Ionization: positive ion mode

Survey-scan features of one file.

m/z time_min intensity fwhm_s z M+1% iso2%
543.396 14.73 6.2e1 9 - - -
809.513 14.73 5.7e1 7 - - -
877.532 14.73 4.2e1 8 - - -
781.541 14.73 3.7e1 4 - - -
815.439 14.74 1.3e2 7 1 53 -
265.067 14.74 5.8e1 4 - - -
736.487 14.74 5.6e1 9 - - -
803.489 14.74 5.4e1 7 - - -
293.234 14.74 5.4e1 9 - - -
767.508 14.74 5.1e1 6 - - -
659.280 14.74 4.2e1 5 - - -
813.527 14.74 4.1e1 5 - - -
655.296 14.75 7.9e1 5 - - -
773.407 14.75 5.3e1 4 - - -
328.247 14.76 7.2e1 10 - - -
808.514 14.76 6.8e1 10 - - -
823.538 14.76 4.9e1 7 - - -
294.243 14.76 4.9e1 7 - - -
503.350 14.76 4.5e1 6 - - -
223.184 14.76 4.3e1 4 - - -
693.358 14.76 4.3e1 7 - - -
236.164 14.76 3.7e1 11 - - -
760.452 14.76 9.2e1 5 - - -
989.546 14.76 9.1e1 17 1 70 -
766.495 14.76 5.7e1 4 - - -
703.285 14.76 3.7e1 4 - - -
795.509 14.77 1.1e2 10 - - -
659.304 14.77 5.0e1 4 - - -
263.554 14.77 4.9e1 4 - - -
487.337 14.77 4.0e1 3 - - -
891.531 14.77 3.5e1 4 - - -
504.239 14.78 4.4e1 5 2 77 -
820.495 14.78 3.9e1 4 - - -
824.557 14.78 3.5e1 3 - - -
796.522 14.79 9.5e1 4 - - -
610.450 14.79 5.6e1 5 1 54 -
284.291 14.79 4.4e1 3 - - -
741.459 14.79 4.2e1 9 - - -
968.588 14.79 3.5e1 9 - - -
607.289 14.79 3.5e1 5 - - -
317.216 14.80 3.7e1 9 - - -
973.553 14.81 1.2e2 9 1 66 -
819.485 14.81 7.3e1 8 - - -
814.529 14.81 4.8e1 9 - - -
732.559 14.81 4.7e1 7 - - -
685.280 14.82 7.9e1 8 - - -
265.253 14.82 5.6e1 7 - - -
632.398 14.82 4.5e1 11 - - -
773.394 14.82 5.9e1 7 - - -
657.295 14.82 4.5e1 8 1 67 -
270.279 14.83 1.3e2 8 - - -
584.421 14.83 5.8e1 6 - - -
703.296 14.83 4.7e1 12 - - -
677.372 14.85 8.0e1 4 - - -
891.544 14.85 4.3e1 7 - - -
686.283 14.85 3.9e1 8 - - -
764.484 14.85 3.8e1 3 - - -
602.428 14.85 3.6e1 8 - - -
791.437 14.86 8.8e1 6 - - -
349.130 14.86 8.6e1 6 - - -
515.338 14.86 6.0e1 4 - - -
768.491 14.86 4.6e1 8 - - -
869.404 14.86 3.5e1 8 - - -
752.480 14.87 1.4e2 7 - - -
677.364 14.87 9.0e1 6 - - -
410.197 14.87 7.8e1 7 2 52 -
475.306 14.87 4.8e1 8 - - -
792.517 14.87 1.3e2 9 1 45 -
555.367 14.87 1.0e2 10 1 40 -
672.418 14.87 7.3e1 8 - - -
862.558 14.87 5.7e1 5 - - -
699.412 14.87 5.4e1 9 - - -
789.934 14.87 4.7e1 7 1 69 -
351.128 14.87 4.2e1 3 - - -
315.195 14.87 4.2e1 7 - - -
856.415 14.87 4.1e1 5 - - -
810.396 14.87 3.5e1 5 - - -
806.541 14.88 1.5e2 9 1 59 -
766.481 14.88 3.8e1 2 - - -
409.197 14.89 1.5e2 8 2 48 -
717.402 14.89 1.4e2 8 - - -
391.282 14.89 4.1e1 19 - - -
867.394 14.89 3.7e1 4 - - -
650.419 14.89 3.6e1 13 - - -
791.422 14.90 7.3e1 5 - - -
863.424 14.90 7.2e1 7 - - -
787.479 14.90 6.9e1 5 - - -
515.344 14.90 6.3e1 6 - - -
381.240 14.90 6.3e1 18 - - -
820.463 14.90 5.2e1 4 - - -
634.422 14.90 4.8e1 4 - - -
711.371 14.91 6.1e1 7 - - -
808.532 14.91 4.4e1 5 - - -
572.467 14.91 3.6e1 15 - - -
752.471 14.92 1.2e2 6 - - -
829.506 14.92 1.2e2 8 1 57 -
263.244 14.92 8.9e1 5 - - -
824.544 14.92 6.3e1 7 - - -
707.468 14.92 5.3e1 8 - - -
245.879 14.92 4.1e1 13 - - -
